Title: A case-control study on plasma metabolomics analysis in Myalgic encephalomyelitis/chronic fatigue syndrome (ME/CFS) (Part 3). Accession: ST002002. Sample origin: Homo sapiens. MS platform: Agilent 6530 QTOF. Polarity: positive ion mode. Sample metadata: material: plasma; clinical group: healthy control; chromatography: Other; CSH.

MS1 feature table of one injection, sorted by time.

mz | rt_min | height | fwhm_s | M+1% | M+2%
300.287 | 6.99 | 7.5e3 | 53 | - | -
810.680 | 6.99 | 6.4e3 | 5 | - | -
811.680 | 6.99 | 6.0e3 | 4 | 30 | -
765.587 | 6.99 | 5.0e3 | 7 | - | -
242.225 | 6.99 | 4.7e3 | 22 | - | -
219.205 | 6.99 | 2.8e3 | 26 | - | -
199.175 | 6.99 | 2.5e3 | 6 | - | -
411.184 | 6.99 | 2.5e3 | 13 | - | -
832.667 | 7.00 | 3.2e3 | 5 | - | -
256.819 | 7.00 | 2.7e3 | 13 | - | -
576.567 | 7.00 | 2.5e3 | 5 | - | -
659.502 | 7.00 | 2.4e3 | 7 | 62 | -
150.026 | 7.00 | 2.4e3 | 11 | - | -
680.617 | 7.01 | 9.4e3 | 5 | - | -
806.650 | 7.01 | 5.6e3 | 7 | 52 | 20
258.099 | 7.01 | 3.4e3 | 5 | - | -
281.163 | 7.01 | 2.4e3 | 6 | - | -
789.681 | 7.01 | 9.5e3 | 8 | 69 | -
832.658 | 7.01 | 3.8e3 | 6 | 50 | -
454.228 | 7.01 | 2.6e3 | 13 | - | -
594.581 | 7.02 | 6.6e3 | 6 | 49 | -
784.664 | 7.03 | 9.7e3 | 6 | 58 | -
198.864 | 7.03 | 2.5e3 | 2 | - | -
566.943 | 7.03 | 2.4e3 | 10 | - | -
390.287 | 7.04 | 2.9e3 | 5 | - | -
136.065 | 7.05 | 3.0e3 | 6 | - | -
254.821 | 7.05 | 2.5e3 | 4 | - | -
153.135 | 7.06 | 3.6e3 | 7 | - | -
283.261 | 7.07 | 3.2e3 | 22 | - | -
529.463 | 7.07 | 2.5e3 | 5 | - | -
350.251 | 7.08 | 2.6e3 | 5 | - | -
924.013 | 7.08 | 2.5e3 | 21 | - | -
272.260 | 7.09 | 3.2e3 | 4 | - | -
198.859 | 7.09 | 3.2e3 | 4 | - | -
352.107 | 7.10 | 3.0e3 | 10 | - | -
628.572 | 7.10 | 2.8e3 | 3 | - | -
902.702 | 7.10 | 2.6e3 | 8 | - | -
392.291 | 7.11 | 6.3e3 | 6 | 40 | -
646.612 | 7.11 | 6.2e3 | 5 | 50 | -
804.690 | 7.11 | 5.7e3 | 6 | - | -
865.652 | 7.11 | 5.5e3 | 8 | 65 | -
620.596 | 7.11 | 5.1e3 | 6 | 60 | -
866.669 | 7.11 | 3.6e3 | 3 | - | -
903.703 | 7.11 | 2.8e3 | 5 | - | -
902.695 | 7.11 | 2.6e3 | 5 | - | -
548.930 | 7.11 | 2.5e3 | 6 | - | -
823.665 | 7.11 | 7.4e3 | 7 | - | -
188.057 | 7.11 | 6.5e3 | 9 | - | -
230.140 | 7.11 | 4.3e3 | 18 | - | -
206.090 | 7.11 | 3.4e3 | 18 | - | -
881.625 | 7.11 | 3.1e3 | 7 | 74 | 61
252.227 | 7.11 | 2.9e3 | 7 | - | -
205.188 | 7.12 | 3.8e3 | 22 | - | -
926.548 | 7.14 | 6.8e3 | 8 | 61 | 81
824.668 | 7.14 | 4.4e3 | 8 | - | -
907.642 | 7.15 | 3.0e3 | 8 | - | -
877.682 | 7.15 | 2.5e3 | 7 | - | -
1225.340 | 7.16 | 6.0e3 | 5 | - | -
153.138 | 7.16 | 4.1e3 | 4 | - | -
352.247 | 7.16 | 3.1e3 | 24 | - | -
300.146 | 7.16 | 6.3e3 | 34 | - | -
1248.351 | 7.16 | 4.5e3 | 5 | 110 | 68
1247.351 | 7.16 | 3.6e3 | 5 | - | -
533.907 | 7.16 | 3.1e3 | 16 | 39 | -
136.069 | 7.16 | 2.7e3 | 3 | - | -
1087.323 | 7.16 | 2.6e3 | 4 | 93 | 74
876.683 | 7.17 | 4.6e3 | 6 | - | -
238.211 | 7.17 | 2.8e3 | 19 | - | -
1226.341 | 7.18 | 2.7e3 | 5 | 62 | -
165.113 | 7.19 | 3.0e3 | 17 | - | -
390.283 | 7.19 | 2.7e3 | 3 | - | -
435.320 | 7.20 | 5.7e3 | 33 | - | -
258.098 | 7.20 | 3.4e3 | 22 | - | -
272.262 | 7.21 | 3.7e3 | 9 | - | -
188.054 | 7.22 | 6.7e3 | 11 | - | -
748.039 | 7.22 | 3.0e3 | 11 | - | -
214.089 | 7.23 | 2.9e3 | 17 | - | -
681.704 | 7.24 | 8.0e3 | 6 | - | -
436.328 | 7.24 | 2.6e3 | 18 | - | -
520.886 | 7.24 | 2.6e3 | 35 | - | -
256.821 | 7.25 | 2.7e3 | 9 | - | -
242.222 | 7.26 | 4.1e3 | 4 | - | -
228.108 | 7.26 | 3.8e3 | 11 | - | -
778.599 | 7.26 | 3.3e3 | 19 | - | -
269.250 | 7.26 | 3.2e3 | 16 | - | -
381.292 | 7.26 | 2.6e3 | 6 | - | -
562.947 | 7.26 | 3.5e3 | 6 | - | -
239.150 | 7.26 | 3.3e3 | 5 | - | -
886.675 | 7.26 | 2.7e3 | 5 | - | -
694.715 | 7.27 | 8.3e3 | 5 | 55 | -
593.596 | 7.27 | 7.8e3 | 6 | 50 | -
153.136 | 7.27 | 3.8e3 | 12 | - | -
464.381 | 7.27 | 3.4e3 | 6 | - | -
250.987 | 7.27 | 3.0e3 | 23 | - | -
162.114 | 7.27 | 2.7e3 | 2 | - | -
168.117 | 7.27 | 2.6e3 | 2 | - | -
151.096 | 7.28 | 2.5e3 | 8 | - | -
323.196 | 7.28 | 2.4e3 | 6 | - | -
242.225 | 7.29 | 4.3e3 | 4 | - | -
200.077 | 7.29 | 2.5e3 | 6 | - | -
1177.207 | 7.30 | 2.4e3 | 6 | - | -
252.226 | 7.31 | 3.0e3 | 11 | - | -
196.864 | 7.31 | 2.8e3 | 8 | - | -
852.683 | 7.33 | 8.8e3 | 8 | 57 | -
242.121 | 7.33 | 4.4e3 | 14 | - | -
256.819 | 7.34 | 3.3e3 | 4 | - | -
820.672 | 7.34 | 2.4e3 | 6 | 63 | -
798.678 | 7.35 | 4.1e3 | 6 | - | -
352.106 | 7.35 | 3.7e3 | 18 | - | -
178.124 | 7.35 | 3.1e3 | 17 | - | -
122.062 | 7.36 | 1.0e4 | 3 | - | -
608.597 | 7.36 | 3.7e3 | 5 | - | -
480.393 | 7.36 | 2.5e3 | 13 | - | -
242.223 | 7.37 | 4.1e3 | 10 | - | -
854.697 | 7.38 | 5.5e3 | 8 | - | -
195.121 | 7.38 | 4.4e3 | 4 | - | -
283.262 | 7.38 | 3.4e3 | 25 | - | -
778.601 | 7.38 | 3.4e3 | 8 | - | -
254.240 | 7.39 | 2.9e3 | 8 | - | -
136.070 | 7.39 | 2.8e3 | 4 | - | -
140.129 | 7.40 | 2.5e3 | 2 | - | -
236.168 | 7.41 | 5.6e3 | 6 | - | -
855.706 | 7.41 | 3.1e3 | 4 | - | -
165.112 | 7.41 | 2.9e3 | 33 | - | -
880.678 | 7.41 | 3.7e3 | 3 | - | -
151.092 | 7.41 | 2.7e3 | 7 | - | -
818.707 | 7.42 | 1.1e4 | 7 | - | -
841.712 | 7.42 | 3.7e3 | 7 | - | -
883.252 | 7.42 | 3.0e3 | 5 | - | -
1000.519 | 7.42 | 2.8e3 | 7 | 61 | -
350.253 | 7.42 | 2.7e3 | 5 | - | -
390.285 | 7.42 | 2.7e3 | 19 | - | -
998.520 | 7.42 | 2.7e3 | 6 | - | -
896.646 | 7.43 | 3.4e3 | 8 | 75 | 41
792.610 | 7.43 | 2.8e3 | 7 | - | -
859.249 | 7.44 | 7.1e3 | 5 | 74 | 71
205.188 | 7.44 | 3.8e3 | 21 | - | -
153.134 | 7.44 | 3.6e3 | 6 | - | -
199.173 | 7.44 | 3.6e3 | 3 | - | -
855.698 | 7.44 | 2.9e3 | 9 | - | -
252.224 | 7.44 | 2.5e3 | 4 | - | -
940.563 | 7.46 | 8.6e3 | 8 | 63 | 83
921.658 | 7.46 | 5.3e3 | 7 | 75 | 34
634.611 | 7.46 | 5.2e3 | 7 | - | -
562.956 | 7.46 | 4.2e3 | 5 | - | -
523.882 | 7.46 | 3.6e3 | 35 | - | -
885.252 | 7.46 | 3.4e3 | 4 | 47 | -
302.144 | 7.46 | 3.2e3 | 38 | - | -
206.092 | 7.46 | 3.0e3 | 15 | - | -
895.640 | 7.46 | 4.9e3 | 8 | - | -
413.266 | 7.46 | 4.4e3 | 15 | - | -
828.686 | 7.46 | 4.0e3 | 10 | - | -
606.973 | 7.46 | 3.0e3 | 34 | - | -
819.693 | 7.46 | 2.6e3 | 6 | - | -
272.260 | 7.48 | 3.7e3 | 5 | - | -
793.652 | 7.48 | 3.0e3 | 6 | - | -
953.595 | 7.48 | 2.8e3 | 7 | 67 | -
767.650 | 7.48 | 2.5e3 | 6 | 64 | -
592.951 | 7.48 | 2.4e3 | 7 | - | -
301.291 | 7.48 | 2.4e3 | 3 | - | -
880.686 | 7.49 | 4.6e3 | 6 | - | -
199.170 | 7.49 | 2.8e3 | 2 | - | -
766.642 | 7.50 | 4.5e3 | 7 | - | -
178.121 | 7.50 | 3.7e3 | 20 | - | -
664.458 | 7.50 | 3.3e3 | 12 | - | -
698.664 | 7.51 | 8.1e3 | 6 | - | -
153.138 | 7.52 | 4.4e3 | 10 | - | -
352.249 | 7.52 | 3.3e3 | 7 | - | -
670.631 | 7.52 | 3.0e3 | 7 | - | -
850.685 | 7.52 | 3.0e3 | 4 | - | -
551.925 | 7.52 | 2.9e3 | 6 | - | -
480.394 | 7.52 | 2.8e3 | 10 | - | -
592.943 | 7.52 | 2.6e3 | 2 | - | -
656.614 | 7.52 | 2.4e3 | 7 | - | -
614.570 | 7.54 | 8.6e3 | 6 | 44 | -
548.924 | 7.54 | 3.7e3 | 23 | - | -
579.532 | 7.55 | 5.5e3 | 6 | 37 | -
699.667 | 7.55 | 4.3e3 | 6 | - | -
684.648 | 7.55 | 5.4e3 | 7 | 59 | -
641.585 | 7.57 | 5.5e3 | 7 | 51 | -
924.013 | 7.57 | 2.9e3 | 18 | - | -
188.055 | 7.58 | 6.9e3 | 46 | - | -
275.278 | 7.58 | 3.7e3 | 3 | - | -
640.585 | 7.59 | 8.0e3 | 6 | - | -
649.465 | 7.59 | 6.6e3 | 5 | - | -
765.578 | 7.59 | 5.8e3 | 146 | - | -
464.375 | 7.59 | 3.6e3 | 30 | - | -
238.212 | 7.59 | 3.4e3 | 5 | - | -
957.535 | 7.59 | 3.0e3 | 7 | - | -
971.541 | 7.59 | 2.9e3 | 6 | - | -
724.677 | 7.60 | 4.8e3 | 4 | - | -
870.429 | 7.60 | 3.3e3 | 6 | 48 | -
136.064 | 7.60 | 3.3e3 | 7 | - | -
793.614 | 7.60 | 3.0e3 | 4 | - | -
551.629 | 7.60 | 2.6e3 | 20 | - | -
710.664 | 7.60 | 3.5e3 | 5 | 56 | -
562.946 | 7.61 | 3.4e3 | 5 | - | -
806.622 | 7.61 | 2.6e3 | 18 | 66 | -
1294.357 | 7.62 | 1.1e4 | 5 | - | -
390.289 | 7.62 | 2.5e3 | 8 | - | -
